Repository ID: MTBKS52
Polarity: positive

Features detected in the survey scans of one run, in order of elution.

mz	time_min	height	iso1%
102.509	17.82	4.9e1	-
418.790	17.82	3.2e1	-
101.010	17.82	2.8e1	-
178.990	17.83	3.1e1	-
391.797	17.83	2.6e1	-
183.969	17.84	3.2e1	-
430.730	17.84	1.8e1	-
124.958	17.85	2.8e1	-
404.801	17.85	2.1e1	-
372.709	17.86	1.2e1	-
286.885	17.87	3.4e1	-
342.808	17.87	2.7e1	-
325.827	17.87	2.3e1	-
129.956	17.87	1.5e1	-
458.737	17.88	4.7e1	-
413.737	17.88	3.8e1	-
423.761	17.88	2.5e1	-
414.742	17.88	1.9e1	-
459.732	17.88	1.7e1	-
548.648	17.88	1.7e1	-
491.706	17.88	1.6e1	-
174.956	17.89	3.6e1	-
126.963	17.89	3.1e1	-
525.694	17.89	2.9e1	-
374.780	17.89	2.5e1	-
343.808	17.89	2.1e1	-
139.467	17.89	1.9e1	-
512.667	17.89	1.7e1	-
339.820	17.89	1.5e1	-
311.826	17.89	1.4e1	-
133.931	17.89	2.5e1	-
575.662	17.89	1.5e1	-
199.983	17.90	4.0e1	-
139.989	17.90	3.7e1	-
125.968	17.91	2.6e1	-
145.932	17.92	3.8e1	-
358.809	17.92	2.9e1	-
408.787	17.93	3.4e1	-
163.996	17.93	2.0e1	-
109.021	17.93	2.0e1	-
263.871	17.94	2.4e1	-
138.995	17.94	2.2e1	-
187.966	17.94	1.9e1	-
206.435	17.94	1.4e1	-
110.519	17.94	2.8e1	-
405.796	17.94	2.7e1	-
158.000	17.94	1.1e1	-
148.469	17.94	1.1e1	-
139.964	17.95	4.4e1	-
127.969	17.95	2.2e1	-
136.465	17.95	1.4e1	-
351.870	17.96	2.1e1	-
111.519	17.96	1.2e1	-
416.747	17.96	1.0e1	-
379.876	17.96	1.0e1	-
310.847	17.97	3.8e1	-
259.886	17.97	2.2e1	-
451.792	17.97	2.2e1	-
232.962	17.97	1.3e1	-
136.460	17.97	1.0e1	-
282.859	17.98	1.3e1	-
223.996	17.98	1.3e1	-
484.798	17.98	1.1e1	-
613.686	17.98	1.0e1	-
350.866	17.99	2.9e1	-
137.987	17.99	1.6e1	-
200.995	17.99	1.6e1	-
307.856	17.99	1.5e1	-
148.473	17.99	1.2e1	-
363.783	17.99	1.1e1	-
155.991	18.00	2.6e1	-
223.909	18.00	2.2e1	-
173.949	18.00	1.7e1	-
134.476	18.00	1.6e1	-
500.764	18.00	1.5e1	-
427.774	18.00	1.4e1	-
129.954	18.00	1.3e1	-
695.558	18.00	1.0e1	-
410.774	18.00	2.6e1	-
426.851	18.00	1.9e1	-
225.898	18.00	1.5e1	-
103.957	18.00	1.2e1	-
186.419	18.00	1.1e1	-
338.847	18.01	4.8e1	-
147.972	18.01	4.8e1	-
165.448	18.01	3.9e1	-
350.872	18.01	2.4e1	-
576.656	18.01	1.7e1	-
332.883	18.01	1.5e1	-
165.985	18.01	1.3e1	-
305.867	18.02	4.5e1	-
386.830	18.02	4.3e1	-
249.391	18.02	2.0e1	-
607.665	18.02	1.9e1	-
127.460	18.02	1.3e1	-
385.823	18.03	5.2e1	-
275.887	18.03	3.3e1	-
117.935	18.03	1.9e1	-
300.904	18.03	1.7e1	-
490.733	18.03	1.5e1	-
173.954	18.03	1.4e1	-
127.973	18.03	1.2e1	-
235.946	18.04	1.5e1	-
223.913	18.05	3.0e1	-
185.918	18.05	2.3e1	-
201.004	18.05	1.3e1	-
145.981	18.05	1.2e1	-
133.972	18.05	2.2e1	-
500.759	18.05	1.6e1	-
144.933	18.05	1.4e1	-
241.392	18.05	1.2e1	-
431.747	18.05	1.1e1	-
310.846	18.06	4.4e1	-
455.769	18.06	2.7e1	-
153.000	18.06	2.2e1	-
306.867	18.06	2.0e1	-
160.968	18.06	9.8e0	-
275.892	18.07	2.8e1	-
421.791	18.07	1.2e1	-
125.472	18.08	2.0e1	-
183.990	18.08	1.0e1	-
131.931	18.09	1.5e1	-
408.790	18.10	3.2e1	-
127.455	18.10	1.7e1	-
301.849	18.10	1.6e1	-
165.449	18.11	3.8e1	-
531.742	18.11	1.8e1	-
112.960	18.11	4.7e1	-
262.859	18.11	1.3e1	-
230.891	18.12	1.9e1	-
244.871	18.12	1.6e1	-
410.783	18.13	2.2e1	-
186.424	18.13	1.2e1	-
335.860	18.13	1.1e1	-
363.793	18.14	3.0e1	-
259.890	18.14	2.5e1	-
138.993	18.14	1.4e1	-
127.967	18.14	1.2e1	-
187.959	18.14	1.2e1	-
270.895	18.14	1.1e1	-
293.850	18.15	5.2e1	-
171.998	18.15	2.0e1	-
386.838	18.15	1.7e1	-
244.875	18.16	1.7e1	-
223.909	18.16	1.7e1	-
191.930	18.16	1.2e1	-
217.870	18.16	1.1e1	-
305.878	18.16	3.3e1	-
131.930	18.16	1.9e1	-
184.986	18.16	1.8e1	-
294.858	18.16	1.2e1	-
338.845	18.17	4.4e1	-
256.891	18.17	2.1e1	-
260.875	18.17	1.2e1	-
276.896	18.19	2.4e1	-
134.477	18.19	1.3e1	-
336.856	18.20	1.8e1	-
294.853	18.20	1.5e1	-
309.852	18.20	1.0e1	-
230.894	18.21	1.3e1	-
406.791	18.21	1.1e1	-
414.744	18.22	3.5e1	-
303.884	18.22	2.4e1	-
149.957	18.22	1.3e1	-
369.752	18.22	1.1e1	-
318.795	18.22	2.0e1	-
185.960	18.22	1.3e1	-
241.889	18.23	2.7e1	-
410.768	18.24	2.5e1	-
244.869	18.24	1.9e1	-
235.876	18.24	1.3e1	-
263.868	18.25	2.6e1	-
275.888	18.25	2.0e1	-
185.919	18.25	1.0e1	-
256.896	18.26	1.8e1	-
110.520	18.26	9.5e0	-
112.960	18.27	2.9e1	-
156.962	18.27	1.1e1	-
310.858	18.27	2.7e1	-
131.933	18.27	1.1e1	-
363.787	18.28	3.0e1	-
408.781	18.28	2.9e1	-
259.897	18.29	2.1e1	-
217.864	18.29	1.3e1	-
230.891	18.29	9.8e0	-
145.936	18.30	4.8e1	-
303.889	18.30	1.6e1	-
131.970	18.30	1.5e1	-
293.851	18.31	2.9e1	-
156.966	18.32	1.6e1	-
480.706	18.32	1.2e1	-
143.962	18.33	4.2e1	-
118.946	18.34	2.7e1	-
154.965	18.34	1.5e1	-
112.958	18.36	2.2e1	-
263.868	18.38	3.0e1	-
144.940	18.38	1.4e1	-
111.967	18.38	3.0e1	-
276.896	18.38	1.7e1	-
118.943	18.39	3.7e1	-
310.851	18.39	1.9e1	-
234.947	18.39	1.7e1	-
210.930	18.39	1.4e1	-
246.866	18.41	5.0e1	-
186.956	18.41	4.2e1	-
159.969	18.41	4.0e1	-
114.969	18.41	3.6e1	-
149.957	18.41	1.1e1	-
100.933	18.41	1.1e1	-
453.783	18.42	1.8e1	-
111.972	18.43	2.9e1	-
186.962	18.45	4.5e1	-
195.914	18.47	1.2e1	-
163.941	18.48	1.4e1	-
210.925	18.48	1.1e1	-
154.967	18.49	1.5e1	-
304.878	18.49	1.1e1	-
363.788	18.50	1.4e1	-
117.937	18.52	3.9e1	-
184.985	18.52	1.2e1	-
140.955	18.52	1.0e1	-
263.869	18.54	2.4e1	-
414.748	18.54	2.1e1	-
156.966	18.54	1.2e1	-
142.961	18.55	4.3e1	-
143.961	18.55	4.1e1	-
101.964	18.55	1.1e1	-
246.866	18.56	3.1e1	-
100.932	18.58	1.8e1	-
195.918	18.58	9.2e0	-
235.878	18.60	1.4e1	-
159.969	18.61	1.8e1	-
293.845	18.61	9.2e0	-
184.983	18.62	1.1e1	-
111.026	18.62	1.0e1	-
291.858	18.62	1.0e1	-
139.965	18.63	3.5e1	-
241.882	18.64	1.7e1	-
236.950	18.65	1.0e1	-
258.891	18.65	4.1e1	-
146.940	18.69	2.7e1	-
159.971	18.69	1.9e1	-
145.932	18.70	4.1e1	-
154.973	18.70	1.6e1	-
217.868	18.71	1.2e1	-
112.961	18.71	1.2e1	-
156.969	18.73	1.1e1	-
139.962	18.76	2.9e1	-
246.868	18.77	2.3e1	-
338.845	18.78	1.5e1	-
235.874	18.78	1.2e1	-
186.960	18.79	3.1e1	-
263.865	18.80	1.7e1	-
146.940	18.82	2.8e1	-
193.923	18.82	1.8e1	-
154.966	18.82	1.1e1	-
246.863	18.82	1.8e1	-
408.793	18.82	1.0e1	-
107.951	18.83	2.2e1	-
116.955	18.84	1.2e1	-
139.022	18.85	1.1e1	-
163.942	18.87	1.8e1	-
117.936	18.88	4.4e1	-
159.971	18.88	1.6e1	-
146.944	18.90	2.4e1	-
338.857	18.92	1.1e1	-
100.935	18.93	1.6e1	-
142.966	18.95	2.0e1	-
195.921	18.95	1.1e1	-
107.952	18.96	2.7e1	-
241.890	18.97	1.8e1	-
145.933	18.98	4.8e1	-
235.874	18.99	1.3e1	-
163.947	19.01	2.2e1	-
139.963	19.04	2.5e1	-
193.921	19.05	1.7e1	-
159.968	19.05	1.2e1	-
154.970	19.05	1.1e1	-
163.942	19.09	2.2e1	-
135.947	19.10	4.7e1	-
143.961	19.10	3.5e1	-
146.943	19.10	2.3e1	-
258.887	19.10	2.2e1	-
100.934	19.10	2.0e1	-
142.965	19.12	2.0e1	-
111.029	19.12	1.1e1	-
159.965	19.19	1.5e1	-
146.936	19.19	1.5e1	-
145.938	19.20	4.2e1	-
143.958	19.20	3.1e1	-
130.970	19.21	3.5e1	-
163.943	19.26	1.7e1	-
246.864	19.26	1.3e1	-
143.960	19.29	4.0e1	-
139.965	19.30	1.5e1	-
146.941	19.33	2.5e1	-
408.785	19.38	1.1e1	-
263.862	19.39	1.1e1	-
114.969	19.42	1.4e1	-
186.961	19.43	3.0e1	-
